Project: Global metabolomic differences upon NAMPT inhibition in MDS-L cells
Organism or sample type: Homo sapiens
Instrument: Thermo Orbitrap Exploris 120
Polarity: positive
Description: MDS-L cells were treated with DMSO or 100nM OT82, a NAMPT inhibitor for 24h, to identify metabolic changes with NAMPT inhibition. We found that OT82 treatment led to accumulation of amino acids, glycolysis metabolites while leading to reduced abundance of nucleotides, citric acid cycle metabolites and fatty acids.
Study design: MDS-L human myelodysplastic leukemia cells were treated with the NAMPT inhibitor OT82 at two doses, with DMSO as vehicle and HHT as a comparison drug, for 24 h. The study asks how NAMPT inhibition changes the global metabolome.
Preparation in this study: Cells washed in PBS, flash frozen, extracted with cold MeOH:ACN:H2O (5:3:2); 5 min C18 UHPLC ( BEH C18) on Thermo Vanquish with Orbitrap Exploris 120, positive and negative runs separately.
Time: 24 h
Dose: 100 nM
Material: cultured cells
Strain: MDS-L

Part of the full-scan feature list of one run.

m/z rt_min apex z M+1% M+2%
470.369 2.32 7.7e4 - - -
449.294 2.32 6.5e4 - - -
440.243 2.32 4.9e4 - - -
475.324 2.32 4.1e4 - - -
470.290 2.32 3.0e4 - - -
431.298 2.33 6.4e4 - - -
426.343 2.33 6.2e4 - - -
194.154 2.33 5.0e4 - - -
495.831 2.33 2.9e4 - - -
209.154 2.34 1.3e5 - - -
387.272 2.34 1.1e5 1 15 -
382.316 2.34 6.0e4 - - -
343.246 2.34 1.3e5 1 19 -
708.512 2.34 1.1e5 1 48 15
338.290 2.34 6.7e4 - - -
414.241 2.34 6.2e4 - - -
277.237 2.34 5.8e4 - - -
473.818 2.34 4.9e4 - - -
366.322 2.34 4.5e4 - - -
391.165 2.34 4.3e4 - - -
471.340 2.34 4.3e4 - - -
321.264 2.34 2.9e4 - - -
113.071 2.34 4.8e5 1 4 -
85.076 2.34 4.4e5 - - -
99.056 2.34 3.5e5 - - -
83.061 2.34 3.2e5 - - -
368.352 2.34 3.1e5 - - -
358.296 2.34 2.3e5 1 23 -
299.219 2.34 1.8e5 1 16 -
140.082 2.34 1.4e5 - - -
312.230 2.34 1.3e5 - - -
111.092 2.34 9.4e4 - - -
322.295 2.34 8.0e4 - - -
384.230 2.34 7.4e4 - - -
123.079 2.34 7.3e4 - - -
153.113 2.34 5.7e4 - - -
322.238 2.34 4.8e4 - - -
449.327 2.34 4.0e4 - - -
243.136 2.34 3.9e4 - - -
294.264 2.34 3.7e4 - - -
98.071 2.34 3.7e4 - - -
508.283 2.34 3.0e4 - - -
211.109 2.34 2.9e4 - - -
267.172 2.35 2.8e5 1 13 -
289.154 2.35 9.3e4 - - -
241.177 2.35 8.5e4 - - -
309.326 2.35 7.5e4 - - -
235.169 2.35 6.8e4 - - -
451.805 2.35 4.7e4 - - -
219.196 2.35 4.3e4 - - -
442.389 2.35 4.2e4 - - -
361.154 2.35 3.1e4 - - -
159.969 2.35 6.1e4 - - -
730.245 2.35 3.7e4 1 69 -
429.792 2.36 4.9e4 - - -
702.214 2.36 4.3e4 1 50 30
243.942 2.36 3.6e4 - - -
145.170 2.36 3.3e4 - - -
277.180 2.36 2.9e4 - - -
90.008 2.36 2.8e4 - - -
708.170 2.36 4.0e4 - - -
204.138 2.36 3.1e4 - - -
438.356 2.37 4.6e4 - - -
709.168 2.37 3.9e4 - - -
351.193 2.37 3.8e4 - - -
200.201 2.37 3.3e4 - - -
145.979 2.37 2.7e4 - - -
365.136 2.37 3.8e5 1 23 -
440.421 2.37 2.9e5 1 27 -
330.264 2.37 1.7e5 1 20 -
393.309 2.37 9.4e4 1 27 -
388.211 2.37 8.2e4 - - -
313.237 2.37 4.4e4 - - -
760.823 2.37 4.2e4 - - -
107.967 2.37 3.2e4 - - -
163.075 2.37 2.9e4 - - -
876.570 2.37 2.8e4 - - -
111.092 2.38 2.3e5 - - -
113.107 2.38 1.1e5 - - -
707.170 2.38 8.7e4 - - -
198.185 2.38 8.2e4 - - -
508.857 2.38 6.7e4 - - -
162.104 2.38 6.0e4 - - -
125.090 2.38 6.0e4 - - -
108.068 2.38 5.8e4 - - -
82.053 2.38 4.2e4 - - -
754.718 2.38 4.2e4 - - -
102.092 2.38 3.7e4 - - -
189.070 2.38 3.3e4 - - -
784.584 2.38 3.3e4 - - -
135.907 2.38 3.0e4 - - -
428.373 2.38 1.0e5 1 32 -
371.327 2.38 9.6e4 - - -
459.356 2.38 8.5e4 1 49 -
445.256 2.38 7.9e4 - - -
445.120 2.38 5.3e4 - - -
305.157 2.38 4.3e4 - - -
536.166 2.38 3.7e4 - - -
379.917 2.38 3.2e4 - - -
134.095 2.38 2.9e4 - - -
90.216 2.38 2.9e4 - - -
286.907 2.38 2.9e4 - - -
635.880 2.38 2.7e4 - - -
79.029 2.38 1.1e5 - - -
67.042 2.38 1.1e5 - - -
383.204 2.38 7.3e4 - - -
660.490 2.38 4.9e4 - - -
444.309 2.39 3.5e5 - - -
66.034 2.39 3.6e4 - - -
616.463 2.39 6.9e4 - - -
72.081 2.39 6.0e4 - - -
621.418 2.39 3.9e4 - - -
493.314 2.39 3.6e4 - - -
90.009 2.39 3.4e4 - - -
268.300 2.40 5.2e4 - - -
221.154 2.40 4.7e4 - - -
576.845 2.40 2.8e4 - - -
431.393 2.40 1.5e5 - - -
572.437 2.40 1.1e5 - - -
405.261 2.40 9.3e4 - - -
80.948 2.40 8.6e4 - - -
577.393 2.40 6.5e4 - - -
384.310 2.40 4.7e4 - - -
200.201 2.40 3.1e4 - - -
77.999 2.40 2.8e4 - - -
467.102 2.41 1.6e5 1 33 25
528.411 2.41 1.2e5 1 30 -
361.235 2.41 1.1e5 - - -
103.956 2.41 7.8e4 - - -
533.366 2.41 5.8e4 1 36 -
356.279 2.41 2.8e4 - - -
489.340 2.42 9.4e4 1 26 -
301.141 2.42 3.9e4 - - -
279.159 2.42 2.3e5 1 19 -
440.358 2.42 1.3e5 1 22 -
484.385 2.42 1.3e5 1 30 -
149.023 2.42 8.5e4 - - -
526.839 2.42 3.9e4 - - -
445.313 2.43 1.6e5 1 26 -
99.014 2.43 5.3e4 - - -
468.390 2.43 3.0e4 - - -
396.332 2.43 7.0e4 - - -
502.839 2.43 5.7e4 2 64 -
502.348 2.43 3.5e4 - - -
504.826 2.43 3.3e4 2 83 -
505.316 2.43 3.2e4 - - -
524.852 2.43 2.8e4 - - -
401.287 2.43 2.3e5 1 21 -
99.055 2.43 8.6e4 - - -
402.409 2.43 6.1e4 1 34 -
424.363 2.43 4.4e4 - - -
291.229 2.43 3.9e4 - - -
507.272 2.43 3.9e4 - - -
335.279 2.43 3.3e4 - - -
357.262 2.44 2.3e5 1 20 -
336.311 2.44 1.1e5 1 20 -
380.337 2.44 7.1e4 - - -
258.243 2.44 6.7e4 - - -
352.306 2.44 6.1e4 - - -
480.335 2.44 3.6e4 - - -
876.571 2.44 3.0e4 - - -
313.235 2.44 2.3e5 1 13 -
480.826 2.44 8.0e4 2 36 -
702.500 2.44 5.8e4 1 25 -
482.813 2.44 5.1e4 2 50 -
478.348 2.44 4.3e4 - - -
384.266 2.44 3.3e4 - - -
707.456 2.44 3.1e4 - - -
483.304 2.44 3.0e4 - - -
308.280 2.44 2.9e4 - - -
291.253 2.44 2.9e4 - - -
349.235 2.45 9.5e4 1 24 -
485.291 2.45 3.8e4 - - -
460.800 2.45 3.6e4 - - -
458.813 2.45 8.1e4 2 37 -
658.474 2.45 7.8e4 1 28 -
103.956 2.45 6.8e4 - - -
269.209 2.45 6.1e4 - - -
663.430 2.45 6.1e4 - - -
459.236 2.45 5.6e4 - - -
456.335 2.45 5.2e4 2 64 -
463.277 2.45 3.5e4 - - -
111.522 2.45 3.2e4 - - -
530.348 2.45 3.2e4 - - -
466.317 2.45 2.8e4 - - -
482.311 2.45 2.8e4 - - -
439.277 2.46 4.3e4 2 75 -
461.290 2.46 4.1e4 - - -
434.322 2.46 3.6e4 - - -
441.264 2.46 3.5e4 - - -
686.201 2.46 3.2e4 - - -
371.183 2.46 1.1e5 1 21 -
614.448 2.46 1.1e5 1 30 -
619.403 2.46 9.4e4 1 29 -
436.800 2.46 7.6e4 2 42 -
443.241 2.46 6.2e4 1 28 -
394.259 2.46 5.6e4 - - -
684.203 2.46 5.6e4 - - -
123.079 2.47 2.0e5 - - -
163.098 2.47 1.2e5 - - -
592.327 2.47 1.2e5 1 44 -
95.061 2.47 9.4e4 - - -
176.106 2.47 5.7e4 - - -
569.251 2.47 5.3e4 - - -
202.109 2.47 4.0e4 - - -
575.377 2.47 1.5e5 1 30 -
570.422 2.47 1.3e5 1 35 -
97.076 2.47 5.7e4 - - -
417.264 2.47 4.6e4 2 43 -
409.383 2.47 4.2e4 - - -
414.786 2.47 4.0e4 - - -
766.534 2.47 4.0e4 1 37 -
531.351 2.47 2.0e5 1 32 -
526.395 2.47 1.6e5 1 23 -
111.092 2.47 8.9e4 - - -
155.129 2.47 5.2e4 - - -
167.129 2.47 4.6e4 - - -
169.145 2.47 4.2e4 - - -
181.145 2.47 3.4e4 - - -
179.129 2.47 3.0e4 - - -
762.558 2.47 2.7e4 - - -
722.510 2.48 4.1e4 1 47 -
487.324 2.48 2.3e5 1 25 -
482.369 2.48 8.1e4 1 19 -
718.532 2.48 3.4e4 - - -
510.400 2.48 3.4e4 - - -
712.235 2.48 3.1e4 - - -
723.487 2.48 2.8e4 - - -
443.298 2.49 3.0e5 1 20 -
400.379 2.49 7.5e4 1 33 -
449.294 2.49 7.5e4 1 16 -
438.343 2.49 6.8e4 1 23 -
678.479 2.49 5.4e4 1 49 -
466.374 2.49 4.7e4 - - -
685.204 2.49 4.4e4 - - -
683.434 2.49 3.4e4 - - -
399.272 2.49 2.7e5 1 22 -
422.348 2.49 8.8e4 1 21 -
634.453 2.49 7.9e4 1 38 -
692.835 2.49 4.9e4 - - -
639.408 2.49 3.9e4 1 40 -
679.461 2.49 3.0e4 - - -
394.316 2.49 2.9e4 - - -
83.061 2.50 3.2e5 - - -
99.055 2.50 3.2e5 - - -
602.351 2.50 2.0e5 1 39 -
355.246 2.50 1.8e5 1 22 -
579.275 2.50 9.7e4 1 39 -
378.322 2.50 5.0e4 - - -
674.505 2.50 4.6e4 - - -
441.189 2.50 4.0e4 - - -
590.427 2.50 6.2e4 1 43 -
630.479 2.51 5.7e4 1 28 -
595.382 2.51 4.4e4 - - -
635.435 2.51 3.9e4 - - -
551.356 2.51 5.6e4 - - -
546.400 2.51 4.9e4 1 42 -
591.408 2.51 4.6e4 1 27 -
83.061 2.52 2.9e5 - - -
586.453 2.52 7.3e4 1 43 -
507.329 2.52 8.3e4 1 28 -
502.374 2.52 5.2e4 - - -
906.826 2.52 4.2e4 - - -
530.348 2.52 2.9e5 1 35 -
507.272 2.52 2.4e5 1 30 -
463.303 2.52 1.2e5 1 24 -
542.427 2.52 9.6e4 1 24 -
578.348 2.52 6.7e4 1 47 -
547.382 2.52 5.7e4 1 29 -
523.246 2.52 5.2e4 - - -
458.348 2.52 4.7e4 - - -
486.379 2.52 3.5e4 - - -
510.277 2.52 3.0e4 - - -
419.277 2.53 1.1e5 1 25 -
498.400 2.53 1.0e5 1 32 -
503.356 2.53 8.7e4 1 35 -
190.135 2.53 6.8e4 - - -
442.353 2.53 5.6e4 1 27 -
414.321 2.53 3.1e4 - - -
363.251 2.53 3.7e5 1 21 -
375.251 2.53 8.9e4 1 19 -
398.327 2.53 5.5e4 - - -
499.347 2.53 3.0e4 - - -
358.295 2.53 2.8e4 - - -
822.483 2.54 7.0e4 1 55 17
386.327 2.54 5.9e4 1 28 -
453.168 2.54 5.8e4 1 37 -
460.270 2.54 3.7e5 - - -
459.329 2.54 1.5e5 1 28 -
454.374 2.54 9.1e4 1 26 -
801.553 2.54 5.8e4 1 52 -
531.860 2.54 4.4e4 - - -
529.382 2.54 3.2e4 - - -
415.303 2.55 1.9e5 1 22 -
443.241 2.55 6.4e4 - - -
410.348 2.55 6.2e4 - - -
509.847 2.55 5.5e4 2 52 -
507.369 2.55 3.7e4 2 45 -
438.379 2.55 3.2e4 - - -
512.325 2.55 3.8e4 2 72 -
366.321 2.55 3.8e4 - - -
548.314 2.55 3.1e4 - - -
485.113 2.56 4.5e5 1 34 18
371.277 2.56 1.8e5 1 20 -
534.275 2.56 7.2e4 1 30 -
110.522 2.56 6.6e4 - - -
394.353 2.56 5.6e4 - - -
511.199 2.56 5.2e4 - - -
501.087 2.56 4.2e4 1 41 30
722.555 2.56 3.9e4 - - -
445.120 2.56 3.2e4 - - -
327.251 2.56 2.3e5 1 16 -
113.107 2.56 9.1e4 - - -
487.834 2.56 7.2e4 2 51 -
99.092 2.56 5.0e4 - - -
114.103 2.56 4.8e4 - - -
463.131 2.56 4.6e4 1 25 -
490.311 2.56 4.2e4 2 56 -
154.134 2.56 3.0e4 - - -
350.327 2.56 9.9e4 1 25 -
485.356 2.56 4.7e4 2 54 -
444.405 2.56 3.1e4 1 37 -
305.269 2.56 2.8e4 - - -
465.821 2.57 8.9e4 2 42 -
463.343 2.57 4.9e4 2 44 -
468.298 2.57 4.8e4 2 42 -
283.224 2.58 6.5e4 - - -
441.330 2.58 3.3e4 - - -
113.071 2.58 3.7e5 - - -
83.061 2.58 3.0e5 - - -
128.118 2.58 2.2e5 - - -
126.103 2.58 1.4e5 - - -
111.092 2.58 1.2e5 - - -
770.851 2.58 1.1e5 - - -
443.807 2.58 8.8e4 2 63 -
112.087 2.58 8.3e4 - - -
446.285 2.58 5.7e4 2 62 -
96.068 2.58 4.6e4 - - -
311.219 2.58 3.6e4 - - -
97.076 2.59 7.6e4 - - -
179.093 2.59 6.3e4 - - -
153.113 2.59 5.9e4 - - -
161.082 2.59 3.5e4 - - -
421.794 2.59 7.2e4 2 30 -
502.293 2.59 5.1e4 - - -
160.074 2.59 2.9e4 - - -
424.272 2.60 8.4e4 2 42 -
402.259 2.60 3.8e4 2 43 -
524.275 2.60 3.1e4 - - -
781.529 2.61 4.0e4 1 25 -
776.575 2.61 3.9e4 - - -
378.322 2.61 3.1e4 - - -
140.118 2.61 2.8e4 - - -
83.061 2.61 4.7e5 - - -
99.055 2.61 4.5e5 - - -
110.071 2.61 9.2e4 - - -
103.956 2.61 7.3e4 - - -
95.061 2.61 7.1e4 - - -
202.109 2.61 3.1e4 - - -
737.503 2.61 5.6e4 1 44 -
107.061 2.61 5.3e4 - - -
70.065 2.61 4.9e4 - - -
680.348 2.61 4.7e4 1 36 -
727.275 2.62 4.2e5 1 37 8
700.314 2.62 4.0e5 1 42 8
561.398 2.62 3.3e5 1 33 7
795.263 2.62 1.4e5 1 44 -
710.395 2.62 1.2e5 1 43 -
863.250 2.62 9.5e4 1 38 -
974.959 2.62 8.9e4 - - -
675.262 2.62 8.8e4 1 37 -
931.237 2.62 5.6e4 - - -
696.343 2.62 4.1e4 - - -
407.656 2.62 3.8e4 - - -
203.143 2.62 3.1e4 - - -
556.442 2.62 4.6e5 1 32 8
202.135 2.62 1.2e5 1 18 -
693.476 2.62 8.5e4 1 42 -
584.474 2.62 5.3e4 1 31 -
688.521 2.63 1.3e5 1 46 -
163.098 2.63 9.9e4 - - -
110.522 2.63 5.2e4 - - -
851.252 2.63 3.6e4 - - -
852.250 2.63 3.2e4 1 44 -
540.447 2.63 1.0e5 1 32 -
496.421 2.64 2.5e5 1 26 6
644.495 2.64 2.1e5 1 35 10
649.450 2.64 1.6e5 1 32 9
711.366 2.64 4.4e4 1 45 -
600.469 2.65 3.7e5 1 31 6
548.301 2.65 3.2e5 1 32 8
452.395 2.65 3.1e5 1 24 6
605.424 2.65 2.3e5 1 30 8
850.555 2.65 5.5e4 - - -
574.317 2.65 5.1e4 - - -
195.123 2.65 3.4e4 - - -
531.274 2.65 2.0e5 1 39 -
363.311 2.65 1.2e5 - - -
569.230 2.65 1.2e5 1 44 -
857.205 2.65 9.0e4 - - -
